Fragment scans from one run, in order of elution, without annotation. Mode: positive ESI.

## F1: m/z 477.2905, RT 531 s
M/Z	I
95.0886	3
147.1180	19
155.0151	3
171.0824	2
177.0100	3
178.0132	3
190.9074	3
199.1171	2
252.9816	2
253.0439	100
254.0465	22
256.3040	2
271.0554	13
272.0471	2
284.3276	5
294.0673	4
309.1045	57
310.1061	13
327.1198	6
340.3964	2
365.1689	15
366.1706	11

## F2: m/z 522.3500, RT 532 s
M/Z	I
109.0741	13
119.0954	17
137.0574	18
212.2361	16
253.1475	19
254.2412	17
268.3009	34
269.3179	19
270.3188	85
271.3167	29
284.3345	16
296.2812	23
296.3279	53
310.1050	15
311.1135	20
311.9994	13
356.3784	14
366.1662	26
367.1604	21
370.4052	14
415.3263	15
495.8307	24
506.5645	21
518.2049	17
520.5819	100

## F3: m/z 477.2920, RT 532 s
M/Z	I
105.0757	4
131.0896	5
147.1209	15
162.0529	4
241.9114	4
252.9931	4
253.0424	100
254.0313	5
254.0528	11
271.0538	14
275.1266	4
294.0734	5
309.1021	60
310.1089	8
311.1468	3
347.1691	5
365.1581	8
419.3275	4

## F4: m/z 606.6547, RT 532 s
M/Z	I
113.0694	1
130.0900	1
176.0847	1
198.1521	2
267.2680	9
270.3213	1
282.3120	2
284.3297	3
285.3296	2
296.3283	17
297.3222	1
298.3104	3
298.3494	2
300.3341	2
323.3310	6
324.3272	2
326.3762	3
340.4010	2
341.3994	1
352.3895	9
353.4018	4
356.3854	2
443.1723	1
467.3727	2
590.6481	5
592.6648	1
604.6603	8
606.6525	100

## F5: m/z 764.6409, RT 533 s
M/Z	I
95.0916	2
184.0750	100
185.0781	12
236.1515	7
282.1913	4
313.2702	2
480.3741	2
484.3911	7
498.3730	10
499.3810	2
500.3937	5
502.4092	20
503.4142	6
504.4188	2
576.5157	2
577.5129	8
578.5273	5
762.5890	3
764.6416	33

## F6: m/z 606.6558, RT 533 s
M/Z	I
95.0933	2
165.1453	1
261.2511	1
267.2293	2
267.2650	7
268.2724	2
270.3175	2
282.3159	2
294.3197	2
296.3310	13
297.3233	2
300.3178	1
323.3125	3
323.3359	5
324.3348	4
324.3667	1
326.3289	1
338.3320	1
338.3730	1
352.3935	9
354.3719	2
356.3869	2
434.3100	1
450.4489	1
590.6461	3
591.6614	3
604.6693	4
606.6544	100

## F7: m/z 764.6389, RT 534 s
M/Z	I
95.0914	2
164.0076	4
184.0754	100
185.0791	13
186.0797	3
236.1499	15
282.1764	3
480.3648	2
482.3844	3
484.3886	4
498.3817	11
499.3886	3
500.3958	4
502.4091	18
503.3710	3
503.4138	4
504.4305	3
576.5210	3
577.5136	3
578.5258	5
579.5253	4
761.5935	3
764.6396	29

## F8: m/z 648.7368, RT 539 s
M/Z	I
109.1073	6
123.1222	6
161.1075	4
176.0552	3
184.0781	4
197.1344	3
203.1518	6
211.0795	4
212.1438	5
284.3407	4
287.1293	3
324.3268	5
337.1106	3
338.3737	4
339.3551	4
340.3832	9
367.3320	3
398.3885	4
433.2661	4
433.3681	3
491.3465	3
503.3187	4
508.5779	4
592.6696	8
593.6764	3
633.6787	3
646.7154	10
648.7353	100

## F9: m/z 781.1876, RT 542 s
M/Z	I
95.0918	6
115.0846	7
146.9846	29
164.0112	20
184.0252	6
184.0737	100
185.0790	9
191.1818	5
207.9979	20
281.1603	6
283.2628	7
286.0071	11
299.0566	8
301.0617	10
355.0709	22
357.0675	7
359.0650	7
361.0282	10
367.2570	5
376.2623	6
447.3194	6
577.5276	7
599.5071	9
617.5547	7
723.4891	9
737.5464	12
779.4274	5
781.1855	38

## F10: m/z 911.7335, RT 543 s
M/Z	I
207.0974	4
221.1678	4
247.1678	6
265.2550	8
305.9800	100
306.9844	14
317.2020	5
341.2605	5
342.1425	5
361.1984	8
501.3538	5
502.3676	6
527.3793	9
578.5265	7
589.4785	5
599.4927	12
615.4980	6
629.4319	8
685.5472	6
781.5941	13
783.5204	7
783.6120	99
784.6107	48
785.6279	8
786.6153	6
856.7498	5
908.5096	5
911.7332	7

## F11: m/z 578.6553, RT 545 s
M/Z	I
107.0921	3
191.9056	3
240.2747	3
243.1039	3
265.2525	3
268.2961	4
270.3171	13
271.3211	3
281.2894	3
282.2972	3
282.3297	4
295.2986	3
296.2921	3
296.3283	14
297.2663	3
300.3276	7
323.3299	4
324.2842	4
324.3619	11
326.3796	8
341.3088	3
342.3105	3
352.3921	6
366.2254	3
562.6355	8
575.4079	3
576.6497	12
578.6538	100

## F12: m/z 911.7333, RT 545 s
M/Z	I
97.1136	6
105.0745	6
207.0988	12
247.1270	6
299.2428	6
305.9834	57
306.9778	6
307.9763	8
313.2728	5
319.1838	6
335.2137	11
501.3698	5
502.3645	7
527.3704	5
573.4030	6
577.5215	9
615.4675	6
713.5507	6
781.5899	5
782.6054	6
783.5189	5
783.6116	100
784.6125	31
785.6153	15
856.7433	6
908.5307	6
909.5119	6
911.7345	11

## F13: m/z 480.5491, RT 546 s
M/Z	I
109.1034	2
116.1018	1
123.1237	1
147.1187	1
169.0487	1
172.2080	1
226.2167	5
228.2709	3
229.2793	1
244.2672	2
256.2824	2
256.3120	1
282.2640	2
284.3336	2
310.3279	1
315.1073	1
326.3120	2
328.3575	15
329.3610	3
356.3918	3
478.2477	2
478.5331	2
480.5484	100

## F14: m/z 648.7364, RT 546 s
M/Z	I
172.1354	4
174.1015	3
194.1931	4
206.8929	3
279.2412	3
324.3596	4
339.3947	3
340.3908	6
375.9489	5
408.2924	3
592.6612	5
645.4913	3
646.5331	3
646.7189	15
648.7337	100

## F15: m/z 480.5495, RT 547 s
M/Z	I
134.0936	1
169.0573	1
226.2121	1
231.0529	1
242.2508	1
256.3015	2
272.2912	1
282.2767	2
289.1457	1
310.3517	4
328.3564	15
329.3553	1
330.3633	1
343.0415	1
346.1465	1
351.1849	1
352.3938	1
356.3857	6
392.1601	1
429.2317	1
454.8490	1
480.5471	100

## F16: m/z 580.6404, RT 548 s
M/Z	I
239.2431	4
254.2874	4
267.2711	4
268.2664	4
268.2991	20
270.3182	7
282.2803	10
282.3392	4
296.3326	18
297.3350	5
299.3047	4
300.3264	17
301.2945	4
310.3292	4
323.3383	7
324.3623	19
326.3859	4
340.3892	4
352.3969	15
353.3977	5
356.3846	4
413.2065	5
562.6348	6
563.6334	5
577.6418	10
578.4155	4
578.6586	100
580.6361	66

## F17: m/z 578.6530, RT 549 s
M/Z	I
109.0933	2
110.1047	3
111.0853	3
135.1231	2
151.1006	3
256.2794	2
267.2697	7
268.3009	10
270.3195	5
271.3170	3
282.2752	6
284.2911	4
285.3351	4
295.2995	6
296.3307	18
300.3167	6
310.1808	3
324.2867	4
324.3580	12
326.3765	8
328.3558	3
352.3894	8
353.4001	3
561.4399	2
562.6050	3
562.6395	6
576.6375	11
578.6560	100

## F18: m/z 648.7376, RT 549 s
M/Z	I
123.1177	4
150.1179	4
181.0935	5
209.1141	4
243.0783	3
254.1104	3
262.8294	3
270.3151	5
275.2490	3
282.2808	4
282.3178	4
298.3653	3
326.3759	4
328.3494	5
335.2173	3
340.3990	11
341.3979	5
351.2094	5
391.2144	4
477.3619	5
519.3638	6
519.4351	3
561.4138	4
590.6613	4
592.6699	5
632.5819	3
646.7234	13
648.7350	100

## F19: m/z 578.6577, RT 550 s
M/Z	I
109.1073	3
121.0723	3
127.0768	3
240.2479	4
267.2708	5
268.3055	13
270.3131	12
282.3196	5
284.3288	5
285.3325	3
295.2895	4
296.2574	5
296.3279	12
297.3296	3
300.3199	6
310.3090	3
312.3557	4
324.3171	3
324.3586	15
326.3745	12
327.3842	4
352.3622	5
352.3846	4
354.3723	4
562.6152	7
576.5894	4
576.6424	17
578.6552	100

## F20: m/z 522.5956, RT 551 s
M/Z	I
158.9632	1
249.1024	1
253.2431	1
267.1285	1
268.2943	3
269.2995	1
270.3148	5
282.3262	1
289.1371	1
291.1547	1
296.3282	5
297.3350	2
352.3956	1
356.4007	1
414.0308	1
426.9553	1
441.8105	1
504.5288	2
519.5585	1
520.2604	1
520.5826	7
522.5952	100

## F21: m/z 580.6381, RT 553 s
M/Z	I
95.0885	3
99.1251	3
149.1315	3
221.2315	3
239.2372	4
267.2621	3
268.2977	8
270.3219	3
276.2474	3
282.2822	3
282.3115	5
284.3188	3
295.2916	5
296.3291	11
297.3385	3
299.3076	4
300.3259	11
301.3345	4
310.3163	4
324.3578	7
326.3768	5
340.3820	3
341.2592	3
352.3994	8
353.3871	3
562.6394	4
578.6561	100
580.6353	72

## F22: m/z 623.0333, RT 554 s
M/Z	I
269.9384	5
287.9475	5
289.9422	11
290.9250	6
291.9429	4
309.9533	4
331.9542	12
333.9547	5
351.9592	10
352.9471	5
373.9632	4
393.9693	25
395.9691	5
411.9725	4
413.9784	13
415.9717	17
455.9840	17
457.9765	7
475.9913	26
477.9898	43
478.9925	4
496.0022	5
540.0043	96
541.0063	13
558.0133	35
602.0266	4
620.7068	100
623.0308	98

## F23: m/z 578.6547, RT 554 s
M/Z	I
197.1323	3
239.2395	5
256.3034	3
267.2755	3
268.2857	7
270.3158	5
272.2843	4
282.2665	5
282.3211	5
283.2835	3
295.2870	3
296.3279	13
297.2506	4
300.3259	18
310.3091	3
312.3620	3
324.3584	8
325.3785	3
326.3750	5
340.3910	3
352.3946	10
353.3971	5
366.4097	3
438.4650	3
562.6213	7
563.6515	5
576.6415	21
578.6547	100

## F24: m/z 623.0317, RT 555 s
M/Z	I
125.9964	5
269.9378	5
287.9505	6
289.9410	7
291.9406	6
311.9502	5
329.9535	4
331.9527	14
333.9493	6
351.9565	10
352.9427	4
391.9680	6
393.9690	18
395.9619	5
411.9814	4
413.9735	13
415.9673	10
455.9878	21
457.9840	8
475.9914	22
477.9892	36
478.9917	7
540.0058	100
541.0081	10
558.0167	26
559.0139	4
620.7054	96
623.0308	89

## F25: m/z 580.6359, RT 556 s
M/Z	I
121.1040	3
239.2386	5
258.2666	3
267.2638	6
268.2632	5
268.2911	3
281.2949	3
282.2563	3
282.2837	4
284.3236	8
295.3002	3
296.2968	3
296.3298	8
298.3081	3
300.3278	12
301.3213	4
312.3393	2
324.3250	3
324.3626	8
352.3921	3
353.3967	3
363.1041	3
467.3485	3
562.6375	4
563.6208	5
578.5491	3
578.6566	100
580.6343	83

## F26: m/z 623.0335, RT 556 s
M/Z	I
245.9417	4
247.9316	4
269.9402	4
287.9471	5
289.9406	8
290.9289	4
291.9417	5
311.9496	5
329.9578	4
331.9545	14
333.9516	6
351.9605	7
353.9521	7
373.9648	4
393.9678	25
395.9675	4
413.9768	17
415.9723	15
455.9848	19
457.9834	6
475.9921	23
477.9877	39
540.0063	86
541.0098	12
558.0150	31
559.0197	4
620.7050	100
623.0314	85

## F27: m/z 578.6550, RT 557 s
M/Z	I
121.0690	3
178.0661	2
239.2339	3
267.2727	5
268.2826	3
268.3015	6
270.3120	6
271.3149	4
282.2762	3
282.3076	3
283.3228	3
295.3043	5
296.3277	11
299.2775	2
300.3293	6
312.3430	3
323.3283	3
324.3550	9
326.3916	2
327.3806	2
328.3594	4
338.3849	4
340.3987	3
341.3153	3
352.3953	4
562.6176	6
576.6448	16
578.6560	100

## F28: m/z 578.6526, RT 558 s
M/Z	I
97.1052	4
137.0562	3
239.2456	4
256.2998	3
267.2622	8
268.2726	4
268.3013	3
272.2939	4
282.2939	3
282.3146	6
284.2816	3
295.2993	6
296.3320	20
298.3409	3
300.3227	8
301.3342	7
310.3412	3
324.2902	4
324.3604	9
325.3693	3
326.3368	3
326.3741	5
328.3795	4
341.3614	3
352.3938	5
562.6259	11
576.6501	11
578.6570	100

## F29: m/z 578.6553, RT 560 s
M/Z	I
128.1127	4
239.2357	8
267.2664	5
268.3023	11
270.3107	10
271.3183	5
282.3075	5
283.3160	4
284.3365	7
295.2971	9
296.3261	13
300.3229	8
323.3375	3
324.2794	4
324.3593	15
326.3576	6
326.3829	5
344.3555	3
352.3901	4
353.4012	4
393.2096	3
405.2801	3
515.4700	3
562.6262	8
563.6419	4
576.4131	4
576.6333	10
578.6550	100

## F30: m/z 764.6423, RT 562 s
M/Z	I
101.0775	9
121.1051	9
125.0084	8
126.1031	10
149.1308	6
173.1381	7
184.0756	100
185.0848	6
209.1519	6
226.2479	7
236.1479	45
265.2637	8
283.1176	6
314.2039	6
384.3566	7
406.2087	6
408.4564	6
474.3668	9
481.5489	6
484.4098	8
498.3453	7
498.3808	16
499.3762	9
502.4086	40
503.4117	19
550.4022	6
762.6367	9
764.6484	75

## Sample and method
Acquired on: maXis
Run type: pooled QC
Study: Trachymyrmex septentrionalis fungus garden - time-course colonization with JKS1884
